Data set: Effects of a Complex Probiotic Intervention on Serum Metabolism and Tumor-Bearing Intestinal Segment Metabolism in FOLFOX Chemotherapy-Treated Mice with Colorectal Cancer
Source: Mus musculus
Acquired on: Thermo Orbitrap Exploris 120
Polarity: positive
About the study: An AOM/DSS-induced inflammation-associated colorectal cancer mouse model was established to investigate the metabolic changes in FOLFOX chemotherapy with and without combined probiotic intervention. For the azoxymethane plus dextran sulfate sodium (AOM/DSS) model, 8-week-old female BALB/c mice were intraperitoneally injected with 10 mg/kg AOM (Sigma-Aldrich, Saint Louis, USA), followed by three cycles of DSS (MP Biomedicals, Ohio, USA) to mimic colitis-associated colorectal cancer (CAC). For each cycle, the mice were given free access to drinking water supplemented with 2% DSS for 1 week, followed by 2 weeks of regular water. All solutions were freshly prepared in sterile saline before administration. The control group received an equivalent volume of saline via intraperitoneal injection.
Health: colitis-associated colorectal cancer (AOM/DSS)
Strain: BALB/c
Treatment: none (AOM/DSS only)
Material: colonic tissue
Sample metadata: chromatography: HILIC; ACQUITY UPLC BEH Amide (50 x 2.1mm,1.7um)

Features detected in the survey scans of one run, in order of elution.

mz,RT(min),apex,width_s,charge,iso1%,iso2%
686.294,0.91,1.6e5,5,-,-,-
226.159,0.91,1.4e5,25,-,-,-
166.086,0.91,1.4e5,17,-,-,-
256.263,0.91,1.3e5,17,-,-,-
288.155,0.92,1.1e6,6,1,14,-
290.134,0.92,4.0e5,4,-,-,-
818.593,0.92,3.2e5,9,1,47,-
439.266,0.92,1.4e5,7,-,-,-
326.111,0.92,1.3e5,5,-,-,-
464.285,0.92,1.2e5,23,-,-,-
88.112,0.93,2.0e6,35,-,-,-
120.055,0.93,1.2e6,19,-,-,-
170.092,0.93,3.8e5,13,-,-,-
384.195,0.93,3.0e5,7,-,-,-
432.420,0.93,1.5e5,3,-,-,-
339.137,0.94,2.8e5,6,-,-,-
361.208,0.94,2.8e5,8,-,-,-
126.102,0.94,2.6e5,26,-,-,-
349.154,0.94,1.5e5,3,-,-,-
341.073,0.94,1.3e5,3,-,-,-
446.399,0.94,1.3e5,3,-,-,-
463.282,0.95,3.4e5,26,-,-,-
494.361,0.95,1.5e5,5,-,-,-
369.153,0.95,1.2e5,6,-,-,-
158.012,0.97,1.7e5,24,-,-,-
735.539,0.97,1.5e5,8,-,-,-
413.247,0.97,1.4e5,5,-,-,-
562.350,0.97,1.3e5,17,-,-,-
158.972,0.97,1.3e5,15,-,-,-
199.001,0.98,5.6e5,26,-,-,-
199.999,0.98,4.4e5,18,-,-,-
100.039,0.98,2.3e5,15,-,-,-
112.050,0.98,1.7e5,25,-,-,-
157.097,0.98,1.3e5,5,-,-,-
176.074,0.98,1.2e5,5,-,-,-
74.060,0.99,6.4e5,22,-,-,-
492.345,0.99,4.1e5,6,1,28,-
88.076,0.99,4.0e5,29,-,-,-
439.143,0.99,3.5e5,9,1,26,-
119.081,0.99,3.2e5,5,-,-,-
139.915,0.99,1.7e5,15,-,-,-
167.081,0.99,1.5e5,29,-,-,-
151.061,1.00,6.3e5,5,-,-,-
150.112,1.00,5.6e5,5,-,-,-
283.103,1.00,2.8e5,5,-,-,-
140.118,1.01,4.6e5,30,-,-,-
790.564,1.01,2.2e5,5,1,67,-
679.474,1.01,1.2e5,10,-,-,-
272.160,1.02,1.0e6,10,1,15,-
270.085,1.02,5.3e5,3,-,-,-
399.358,1.02,5.3e5,7,1,25,-
122.081,1.02,4.4e5,27,-,-,-
183.061,1.02,3.9e5,22,-,-,-
538.519,1.02,3.9e5,23,1,41,-
104.992,1.02,3.4e5,21,-,-,-
254.111,1.02,3.2e5,5,-,-,-
215.102,1.02,3.0e5,3,-,-,-
167.048,1.02,2.7e5,21,-,-,-
826.558,1.02,2.4e5,22,-,-,-
123.941,1.02,1.9e5,13,-,-,-
168.025,1.02,1.6e5,15,-,-,-
594.412,1.02,1.4e5,10,-,-,-
111.091,1.03,2.2e5,33,-,-,-
107.967,1.03,2.0e5,14,-,-,-
802.557,1.03,1.9e5,21,-,-,-
393.225,1.03,1.2e5,12,-,-,-
165.051,1.04,1.5e6,25,-,-,-
162.066,1.04,5.5e5,20,-,-,-
158.165,1.04,3.6e5,23,-,-,-
88.050,1.04,2.8e5,24,-,-,-
142.035,1.04,2.6e5,23,-,-,-
678.471,1.04,2.4e5,10,-,-,-
200.996,1.04,2.4e5,26,-,-,-
113.046,1.04,2.4e5,21,-,-,-
124.024,1.04,2.3e5,21,-,-,-
184.003,1.04,2.3e5,17,-,-,-
409.199,1.04,1.4e5,11,-,-,-
188.175,1.04,1.3e5,22,-,-,-
333.263,1.04,1.3e5,13,-,-,-
262.139,1.05,1.8e6,3,1,9,-
130.159,1.05,1.6e6,6,1,10,-
184.064,1.05,5.4e5,4,-,-,-
244.129,1.05,5.3e5,9,-,-,-
416.300,1.05,4.3e5,12,1,32,-
245.113,1.05,3.6e5,4,-,-,-
375.130,1.05,1.8e5,5,-,-,-
388.269,1.05,1.8e5,18,-,-,-
763.484,1.05,1.3e5,17,-,-,-
466.329,1.07,6.2e5,5,1,25,-
305.153,1.07,5.2e5,6,1,16,-
350.211,1.07,5.0e5,5,1,25,-
335.221,1.07,3.6e5,11,1,27,-
300.253,1.07,1.4e5,6,-,-,-
139.050,1.07,1.3e5,3,-,-,-
300.095,1.07,1.2e5,3,-,-,-
423.214,1.08,2.8e5,5,-,-,-
407.240,1.08,2.6e5,5,-,-,-
267.072,1.08,2.2e5,15,-,-,-
378.321,1.08,2.1e5,5,-,-,-
376.306,1.08,2.0e5,5,-,-,-
398.290,1.08,1.7e5,7,-,-,-
297.242,1.08,1.7e5,13,-,-,-
438.358,1.08,1.2e5,4,-,-,-
258.145,1.08,1.2e5,5,-,-,-
202.216,1.08,1.2e5,9,-,-,-
288.289,1.09,4.0e5,5,-,-,-
650.439,1.09,3.3e5,7,1,41,-
317.211,1.09,2.6e5,9,-,-,-
204.097,1.09,2.4e5,4,-,-,-
468.406,1.09,2.1e5,5,-,-,-
112.896,1.09,1.9e5,5,-,-,-
89.071,1.09,1.8e5,8,-,-,-
80.948,1.09,1.5e5,5,-,-,-
261.160,1.09,1.2e5,4,-,-,-
235.107,1.10,2.6e5,5,-,-,-
96.922,1.10,2.2e5,5,-,-,-
244.079,1.10,1.8e5,6,-,-,-
788.496,1.10,1.6e5,9,1,71,-
218.081,1.10,1.5e5,4,-,-,-
786.482,1.10,1.5e5,15,1,68,-
279.232,1.10,1.3e5,13,-,-,-
814.516,1.10,1.2e5,7,-,-,-
730.002,1.11,3.6e5,8,-,-,-
79.230,1.11,3.4e5,2,-,-,-
762.483,1.11,2.6e5,14,-,-,-
125.071,1.11,2.3e5,66,-,-,-
156.984,1.11,1.9e5,7,-,-,-
740.085,1.11,1.6e5,7,-,-,-
738.088,1.11,1.6e5,4,-,-,-
733.996,1.12,7.3e5,8,-,-,-
741.098,1.12,7.2e5,8,-,-,-
731.999,1.12,6.7e5,8,-,-,-
735.993,1.12,6.1e5,8,-,-,-
743.095,1.12,5.6e5,7,-,-,-
79.452,1.12,5.5e5,3,-,-,-
739.101,1.12,5.4e5,9,-,-,-
79.008,1.12,4.9e5,3,-,-,-
737.990,1.12,4.1e5,7,-,-,-
718.021,1.12,3.7e5,13,-,-,-
716.024,1.12,3.3e5,13,-,-,-
222.097,1.12,3.2e5,6,-,-,-
737.104,1.12,3.1e5,8,-,-,-
720.019,1.12,2.9e5,13,-,-,-
186.076,1.12,2.0e5,6,-,-,-
722.016,1.12,1.8e5,9,-,-,-
260.053,1.12,1.7e5,5,-,-,-
410.326,1.12,1.7e5,5,-,-,-
714.027,1.12,1.5e5,12,-,-,-
348.274,1.12,1.3e5,7,-,-,-
343.005,1.12,1.2e5,7,-,-,-
366.081,1.12,1.2e5,12,-,-,-
360.977,1.12,1.2e5,6,-,-,-
204.086,1.13,5.4e5,6,-,-,-
236.113,1.13,5.3e5,5,-,-,-
745.092,1.13,2.8e5,10,-,-,-
234.108,1.13,2.5e5,4,-,-,-
267.058,1.13,2.2e5,3,-,-,-
739.987,1.13,1.7e5,13,-,-,-
358.979,1.13,1.3e5,7,-,-,-
113.034,1.14,1.4e6,5,-,-,-
245.076,1.14,1.1e6,5,1,9,-
84.081,1.14,6.3e5,9,-,-,-
262.103,1.14,3.0e5,4,-,-,-
230.046,1.14,2.1e5,8,-,-,-
315.106,1.14,1.8e5,5,-,-,-
466.389,1.14,1.7e5,7,-,-,-
116.143,1.14,1.6e5,67,-,-,-
676.092,1.14,1.6e5,3,-,-,-
673.097,1.14,1.2e5,3,-,-,-
285.047,1.15,2.3e6,7,-,-,-
707.075,1.15,2.1e6,11,1,9,-
393.050,1.15,6.0e5,7,-,-,-
289.041,1.15,5.5e5,7,-,-,-
664.057,1.15,2.8e5,7,-,-,-
603.065,1.15,2.7e5,6,-,-,-
389.056,1.15,2.5e5,7,-,-,-
447.051,1.15,2.0e5,5,-,-,-
674.094,1.15,1.6e5,4,-,-,-
980.079,1.15,1.4e5,8,-,-,-
336.053,1.17,1.7e6,11,-,-,-
283.050,1.17,1.6e6,7,-,-,-
287.044,1.17,1.5e6,7,-,-,-
342.044,1.17,1.2e6,11,-,-,-
721.055,1.17,1.1e6,11,-,-,-
446.053,1.17,1.0e6,11,-,-,-
79.230,1.17,9.5e5,7,-,-,-
499.057,1.17,8.6e5,7,-,-,-
444.056,1.17,8.6e5,11,1,22,-
553.058,1.17,8.2e5,5,-,-,-
79.008,1.17,8.2e5,5,-,-,-
79.452,1.17,7.8e5,5,-,-,-
658.066,1.17,7.3e5,7,-,-,-
554.057,1.17,7.2e5,5,1,58,42
497.059,1.17,6.7e5,7,-,-,-
391.053,1.17,6.6e5,7,-,-,-
660.063,1.17,6.5e5,7,-,-,-
501.054,1.17,6.4e5,7,-,-,-
181.037,1.17,6.2e5,11,-,-,-
448.050,1.17,6.0e5,11,-,-,-
551.061,1.17,5.7e5,8,-,-,-
607.060,1.17,5.5e5,6,1,46,61
605.063,1.17,4.9e5,7,-,-,-
550.062,1.17,4.4e5,6,-,-,-
79.674,1.17,4.1e5,7,-,-,-
78.786,1.17,4.0e5,7,-,-,-
442.059,1.17,3.3e5,9,3,54,-
606.061,1.17,3.3e5,5,-,-,-
395.047,1.17,3.3e5,7,-,-,-
503.051,1.17,3.1e5,8,-,-,-
870.079,1.17,2.7e5,5,-,-,-
723.052,1.17,2.7e5,11,-,-,-
495.063,1.17,2.5e5,7,-,-,-
344.041,1.17,2.5e5,11,-,-,-
232.043,1.17,2.4e5,7,-,-,-
450.047,1.17,2.3e5,7,-,-,-
604.064,1.17,2.3e5,4,-,-,-
339.047,1.17,2.1e5,7,-,-,-
371.326,1.17,2.0e5,7,-,-,-
1113.587,1.17,1.9e5,4,-,-,-
419.552,1.17,1.7e5,5,-,-,-
79.896,1.17,1.6e5,6,-,-,-
417.555,1.17,1.2e5,5,-,-,-
552.560,1.17,1.2e5,3,-,-,-
552.059,1.18,9.4e5,7,-,-,-
874.073,1.18,8.8e5,5,1,65,54
1196.086,1.18,7.7e5,9,1,20,56
873.075,1.18,7.2e5,5,-,-,-
1192.092,1.18,6.9e5,9,1,27,105
872.076,1.18,6.6e5,5,-,-,-
662.060,1.18,5.1e5,7,-,-,-
871.077,1.18,4.6e5,5,-,-,-
656.069,1.18,4.5e5,6,-,-,-
1190.095,1.18,4.4e5,9,1,33,-
819.073,1.18,2.7e5,10,-,-,-
1188.099,1.18,2.7e5,4,-,-,-
821.070,1.18,2.5e5,9,-,-,-
1114.584,1.18,2.4e5,5,1,63,58
418.553,1.18,2.3e5,5,-,-,-
817.075,1.18,1.9e5,10,-,-,-
1112.588,1.18,1.6e5,4,-,-,-
873.573,1.18,1.5e5,7,1,56,62
981.077,1.18,1.5e5,5,1,67,-
872.575,1.18,1.4e5,3,-,-,-
714.981,1.18,1.4e5,9,-,-,-
471.556,1.18,1.3e5,5,-,-,-
472.555,1.18,1.3e5,5,-,-,-
713.567,1.18,1.3e5,4,-,-,-
1111.589,1.18,1.3e5,3,-,-,-
714.998,1.18,1.3e5,5,-,-,-
365.550,1.18,1.2e5,3,-,-,-
138.043,1.22,2.1e6,2,-,-,-
566.381,1.23,1.4e5,9,-,-,-
119.035,1.24,5.8e5,7,-,-,-
139.052,1.24,2.5e5,6,-,-,-
200.078,1.24,1.8e5,7,-,-,-
137.039,1.25,2.3e6,6,-,-,-
983.075,1.25,1.2e5,3,-,-,-
110.035,1.27,2.1e5,7,-,-,-
180.032,1.28,1.0e6,5,-,-,-
84.081,1.28,6.2e5,8,-,-,-
154.072,1.28,1.5e5,7,-,-,-
404.142,1.29,1.7e6,4,1,13,-
295.066,1.29,5.1e5,6,-,-,-
129.065,1.29,3.3e5,7,-,-,-
115.063,1.29,2.7e5,7,-,-,-
311.040,1.29,2.0e5,5,-,-,-
510.451,1.29,1.8e5,9,-,-,-
616.345,1.29,1.7e5,4,-,-,-
323.109,1.29,1.2e5,3,-,-,-
248.124,1.30,1.7e6,5,-,-,-
286.080,1.30,6.9e5,3,-,-,-
210.135,1.30,6.2e5,5,-,-,-
218.113,1.30,3.0e5,3,-,-,-
156.984,1.30,2.8e5,10,-,-,-
848.557,1.30,2.7e5,21,-,-,-
183.101,1.30,2.4e5,5,-,-,-
196.983,1.30,2.2e5,5,-,-,-
181.009,1.30,2.0e5,7,-,-,-
240.095,1.30,1.6e5,4,-,-,-
195.099,1.30,1.3e5,3,-,-,-
227.125,1.30,1.3e5,5,-,-,-
409.198,1.30,1.2e5,18,-,-,-
251.996,1.30,1.2e5,4,-,-,-
331.205,1.31,6.2e5,5,1,21,-
824.555,1.31,3.2e5,22,1,50,-
256.069,1.31,2.2e5,3,-,-,-
484.436,1.31,2.1e5,6,-,-,-
847.627,1.31,2.1e5,5,-,-,-
80.948,1.31,2.0e5,19,-,-,-
821.529,1.31,1.7e5,19,-,-,-
170.092,1.31,1.5e5,26,-,-,-
830.509,1.31,1.5e5,20,-,-,-
529.338,1.31,1.5e5,9,-,-,-
786.499,1.31,1.3e5,9,-,-,-
393.224,1.31,1.2e5,8,-,-,-
118.032,1.32,1.1e6,28,-,-,-
297.126,1.32,5.0e5,5,-,-,-
258.108,1.32,3.9e5,4,-,-,-
508.436,1.32,2.8e5,5,1,36,-
96.922,1.32,2.7e5,17,-,-,-
804.551,1.32,2.6e5,20,-,-,-
506.420,1.32,2.1e5,7,-,-,-
763.485,1.32,1.4e5,21,-,-,-
558.319,1.32,1.4e5,5,-,-,-
754.536,1.32,1.4e5,17,-,-,-
873.642,1.32,1.3e5,5,-,-,-
272.100,1.32,1.2e5,10,-,-,-
162.066,1.33,5.7e5,27,-,-,-
504.404,1.33,5.6e5,6,1,34,-
241.129,1.33,4.3e5,7,-,-,-
143.081,1.33,2.5e5,6,-,-,-
769.591,1.33,1.9e5,22,-,-,-
482.421,1.34,1.5e6,7,1,34,-
400.306,1.34,2.2e5,3,-,-,-
466.389,1.34,1.9e5,9,-,-,-
539.522,1.34,1.8e5,28,-,-,-
739.546,1.34,1.2e5,17,-,-,-
554.287,1.35,3.4e5,7,1,24,-
121.040,1.35,2.3e5,5,-,-,-
139.050,1.36,8.5e5,5,-,-,-
516.298,1.36,7.6e5,4,1,31,-
538.280,1.36,7.2e5,4,1,25,-
554.255,1.36,6.5e5,4,1,27,-
480.277,1.36,6.5e5,4,1,28,-
652.337,1.36,5.2e5,5,1,30,-
561.356,1.36,5.0e5,5,1,38,-
498.288,1.36,4.6e5,4,1,29,-
456.354,1.36,2.7e5,5,-,-,-
352.165,1.36,2.3e5,5,-,-,-
341.243,1.36,1.8e5,5,-,-,-
179.081,1.36,1.4e5,27,-,-,-
816.644,1.36,1.4e5,23,-,-,-
388.243,1.36,1.2e5,5,-,-,-
381.251,1.38,1.8e6,6,1,20,6
365.277,1.38,1.3e6,6,1,22,-
258.144,1.38,8.6e5,11,1,14,-
530.287,1.38,8.3e5,5,1,23,-
401.348,1.38,6.0e5,6,1,22,-
814.630,1.38,3.6e5,18,-,-,-
744.590,1.38,3.0e5,23,1,51,-
832.582,1.38,3.0e5,22,1,79,-
685.584,1.38,2.6e5,4,-,-,-
422.210,1.38,2.3e5,7,-,-,-
112.896,1.38,2.0e5,17,-,-,-
749.586,1.38,1.8e5,24,-,-,-
576.236,1.38,1.6e5,3,-,-,-
318.165,1.38,1.4e5,6,-,-,-
227.139,1.38,1.2e5,12,-,-,-
748.527,1.39,2.1e6,25,-,-,-
751.546,1.39,1.1e6,24,-,-,-
764.523,1.39,9.9e5,25,-,-,-
81.619,1.39,7.4e5,8,-,-,-
798.539,1.39,6.1e5,25,-,-,-
775.545,1.39,4.3e5,26,-,-,-
464.373,1.39,1.7e5,7,-,-,-
772.622,1.39,1.7e5,21,1,69,-
778.478,1.39,1.2e5,18,-,-,-
480.405,1.40,1.4e6,6,1,36,-
531.312,1.40,2.3e5,5,-,-,-
456.405,1.41,2.4e6,6,1,32,5
476.373,1.41,2.2e6,6,1,32,-
725.530,1.41,1.9e6,25,-,-,-
746.606,1.41,1.5e6,25,-,-,-
776.558,1.41,1.1e6,26,-,-,-
478.389,1.41,6.3e5,7,1,37,-
718.575,1.41,5.7e5,25,-,-,-
774.598,1.41,2.6e5,23,-,-,-
802.561,1.41,2.3e5,23,-,-,-
162.058,1.41,2.1e5,3,-,-,-
330.111,1.41,1.8e5,3,-,-,-
827.567,1.41,1.2e5,21,-,-,-
802.478,1.41,1.2e5,20,-,-,-
749.530,1.42,9.2e5,26,-,-,-
472.342,1.42,5.5e5,5,1,31,-
903.578,1.42,3.0e5,25,-,-,-
257.124,1.42,2.6e5,7,-,-,-
303.092,1.42,1.7e5,19,-,-,-
822.537,1.42,1.6e5,24,-,-,-
508.303,1.42,1.4e5,6,-,-,-
440.373,1.43,5.5e5,9,1,37,-
291.049,1.43,4.1e5,5,-,-,-
226.082,1.43,2.8e5,5,-,-,-
403.291,1.43,2.0e5,3,-,-,-
271.274,1.43,1.9e5,5,-,-,-
253.093,1.43,1.8e5,5,-,-,-
296.100,1.43,1.2e5,12,-,-,-
474.358,1.44,2.7e5,7,1,41,-
416.301,1.44,2.2e5,12,-,-,-
438.357,1.44,2.1e5,7,-,-,-
333.177,1.44,1.8e5,6,-,-,-
275.075,1.44,1.5e5,6,-,-,-
317.189,1.45,3.0e5,3,-,-,-
75.055,1.45,1.7e5,23,-,-,-
482.324,1.45,1.4e5,4,-,-,-
302.088,1.46,9.5e5,21,-,-,-
442.389,1.46,4.1e5,5,1,38,-
622.407,1.46,3.8e5,15,1,36,-
84.510,1.46,3.4e5,24,-,-,-
88.076,1.46,3.3e5,32,-,-,-
289.150,1.46,3.2e5,5,-,-,-
